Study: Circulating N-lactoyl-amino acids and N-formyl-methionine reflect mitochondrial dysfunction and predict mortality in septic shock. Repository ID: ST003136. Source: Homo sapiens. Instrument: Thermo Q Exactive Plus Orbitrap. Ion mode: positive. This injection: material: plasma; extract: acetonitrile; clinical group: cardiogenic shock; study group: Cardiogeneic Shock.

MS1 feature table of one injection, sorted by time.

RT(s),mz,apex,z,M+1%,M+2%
166,174.091,6.9e4,-,-,-
166,949.019,6.4e4,-,-,-
166,119.060,6.3e4,-,-,-
166,207.103,6.2e4,-,-,-
166,202.099,6.0e4,-,-,-
166,231.141,5.2e4,-,-,-
166,120.081,5.0e4,-,-,-
166,432.310,4.4e4,-,-,-
166,238.141,4.3e4,-,-,-
166,109.076,3.8e4,-,-,-
166,72.807,3.4e4,-,-,-
166,100.021,3.1e4,-,-,-
167,289.220,8.1e5,-,-,-
167,458.035,7.2e5,-,-,-
167,156.011,5.4e5,-,-,-
167,122.081,5.0e5,-,-,-
167,932.051,3.7e5,-,-,-
167,235.119,3.6e5,1,10,-
167,137.046,3.2e5,-,-,-
167,358.258,3.1e5,1,20,-
167,271.165,2.8e5,1,13,-
167,293.242,2.6e5,-,-,-
167,187.063,2.6e5,-,-,-
167,124.087,2.5e5,-,-,-
167,494.989,2.4e5,-,-,-
167,256.299,1.7e5,-,-,-
167,247.238,1.5e5,-,-,-
167,142.061,1.4e5,-,-,-
167,115.054,1.3e5,-,-,-
167,291.219,1.2e5,-,-,-
167,247.065,1.2e5,-,-,-
167,85.028,1.1e5,-,-,-
167,947.023,1.1e5,-,-,-
167,124.021,9.0e4,-,-,-
167,139.032,8.4e4,-,-,-
167,96.056,8.2e4,-,-,-
167,158.060,8.1e4,-,-,-
167,100.050,8.1e4,-,-,-
167,512.334,8.0e4,-,-,-
167,199.180,6.4e4,-,-,-
167,99.066,4.3e4,-,-,-
167,180.102,4.1e4,-,-,-
167,460.031,3.7e4,-,-,-
167,183.076,3.4e4,-,-,-
167,187.126,3.4e4,-,-,-
168,128.082,4.8e5,-,-,-
168,134.081,4.0e5,-,-,-
168,245.099,3.2e5,-,-,-
168,360.274,2.4e5,1,21,-
168,102.055,2.2e5,-,-,-
168,248.168,1.6e5,-,-,-
168,223.117,1.3e5,-,-,-
168,247.151,8.9e4,-,-,-
168,585.262,7.9e4,-,-,-
168,247.060,7.8e4,-,-,-
168,493.168,6.6e4,-,-,-
168,217.107,5.7e4,-,-,-
168,200.094,5.7e4,-,-,-
168,152.016,5.4e4,-,-,-
168,229.143,5.4e4,-,-,-
168,325.060,5.3e4,-,-,-
168,265.082,4.4e4,-,-,-
168,166.086,4.1e4,-,-,-
168,237.073,3.9e4,-,-,-
168,74.023,3.8e4,-,-,-
168,189.069,3.3e4,-,-,-
168,120.056,3.0e4,-,-,-
169,247.154,9.4e4,-,-,-
169,118.060,4.7e4,-,-,-
169,118.068,4.1e4,-,-,-
169,247.159,3.9e4,-,-,-
169,150.128,3.7e4,-,-,-
169,809.586,3.6e4,-,-,-
169,92.070,3.4e4,-,-,-
169,112.076,3.1e4,-,-,-
169,122.071,3.1e4,-,-,-
170,137.046,3.4e5,-,-,-
170,293.147,2.6e5,1,18,-
170,290.230,9.7e4,-,-,-
170,157.076,9.3e4,-,-,-
170,220.108,8.6e4,-,-,-
170,216.159,6.7e4,-,-,-
170,290.222,6.6e4,-,-,-
170,724.121,6.1e4,-,-,-
170,188.079,6.1e4,-,-,-
170,246.095,6.1e4,-,-,-
170,167.074,4.9e4,-,-,-
170,98.984,4.1e4,-,-,-
170,475.171,3.8e4,-,-,-
170,161.098,3.5e4,-,-,-
170,123.084,3.2e4,-,-,-
172,247.121,8.4e5,1,14,-
172,146.060,7.0e5,1,10,-
172,114.091,4.9e5,-,-,-
172,479.228,4.1e5,-,-,-
172,933.046,3.4e5,-,-,-
172,190.050,2.1e5,-,-,-
172,246.977,1.5e5,-,-,-
172,261.087,1.1e5,-,-,-
172,158.084,1.0e5,-,-,-
172,160.076,9.3e4,-,-,-
172,162.058,8.0e4,-,-,-
172,88.039,7.0e4,-,-,-
172,203.081,5.7e4,-,-,-
172,134.117,5.5e4,-,-,-
172,172.071,5.0e4,-,-,-
172,103.448,4.1e4,-,-,-
172,77.038,4.1e4,-,-,-
172,257.303,4.0e4,-,-,-
172,218.092,4.0e4,-,-,-
172,212.103,3.9e4,-,-,-
172,147.055,3.9e4,-,-,-
172,725.115,3.2e4,-,-,-
172,127.050,2.9e4,-,-,-
173,72.081,1.7e5,-,-,-
173,269.109,9.9e4,-,-,-
173,310.116,9.0e4,-,-,-
173,392.287,5.0e4,-,-,-
173,148.039,4.0e4,-,-,-
173,156.077,4.0e4,-,-,-
173,309.121,3.8e4,-,-,-
173,290.269,3.3e4,-,-,-
174,132.081,7.9e5,1,11,-
174,122.081,5.3e5,-,-,-
174,144.081,3.0e5,1,15,-
174,142.065,1.8e5,-,-,-
174,230.081,1.7e5,-,-,-
174,115.054,1.7e5,-,-,-
174,91.054,1.5e5,-,-,-
174,723.119,1.5e5,-,-,-
174,169.076,8.9e4,-,-,-
174,356.242,8.7e4,-,-,-
174,230.095,8.6e4,-,-,-
174,953.029,8.3e4,1,56,31
174,184.076,7.7e4,-,-,-
174,450.321,7.6e4,-,-,-
174,265.115,7.2e4,-,-,-
174,600.280,7.2e4,-,-,-
174,138.074,6.8e4,-,-,-
174,87.055,6.6e4,-,-,-
174,314.147,6.2e4,-,-,-
174,215.081,5.8e4,-,-,-
174,303.170,5.6e4,-,-,-
174,206.094,5.5e4,-,-,-
174,138.066,5.4e4,-,-,-
174,140.082,5.0e4,-,-,-
174,217.097,4.3e4,-,-,-
174,264.134,4.1e4,-,-,-
174,206.067,3.9e4,-,-,-
174,256.263,3.9e4,-,-,-
174,154.122,3.6e4,-,-,-
174,189.067,3.5e4,-,-,-
174,213.160,3.0e4,-,-,-
174,95.085,2.9e4,-,-,-
175,187.086,7.1e5,1,13,-
175,170.060,5.5e5,1,13,-
175,245.092,4.6e5,-,-,-
175,143.072,1.6e5,-,-,-
175,278.150,1.4e5,-,-,-
175,480.232,1.3e5,-,-,-
175,92.037,1.1e5,-,-,-
175,199.087,9.2e4,-,-,-
175,108.056,8.2e4,-,-,-
175,285.080,6.1e4,-,-,-
175,499.000,5.7e4,-,-,-
175,554.311,4.8e4,-,-,-
175,327.008,4.4e4,-,-,-
175,346.212,4.2e4,-,-,-
175,117.102,4.2e4,-,-,-
176,270.087,2.6e5,-,-,-
176,247.087,1.9e5,-,-,-
176,745.101,1.5e5,1,40,-
176,201.092,7.9e4,-,-,-
176,477.213,7.8e4,-,-,-
176,386.124,5.3e4,-,-,-
176,347.066,4.5e4,-,-,-
176,761.075,3.7e4,-,-,-
176,159.098,3.5e4,-,-,-
176,172.097,3.4e4,-,-,-
176,526.264,3.3e4,-,-,-
176,88.021,3.0e4,-,-,-
177,292.165,1.5e5,-,-,-
177,211.086,1.5e5,-,-,-
177,301.079,1.3e5,-,-,-
177,231.104,9.6e4,-,-,-
177,531.164,9.0e4,-,-,-
177,247.148,6.7e4,-,-,-
177,484.290,6.7e4,-,-,-
177,767.083,6.5e4,1,37,-
177,780.550,6.4e4,-,-,-
177,551.185,5.3e4,-,-,-
177,306.088,5.1e4,-,-,-
177,829.354,4.4e4,-,-,-
177,414.300,4.3e4,-,-,-
177,214.143,3.4e4,-,-,-
177,583.218,3.2e4,-,-,-
177,457.161,3.1e4,-,-,-
177,182.081,3.1e4,-,-,-
179,166.072,1.3e5,-,-,-
179,783.272,8.5e4,1,41,-
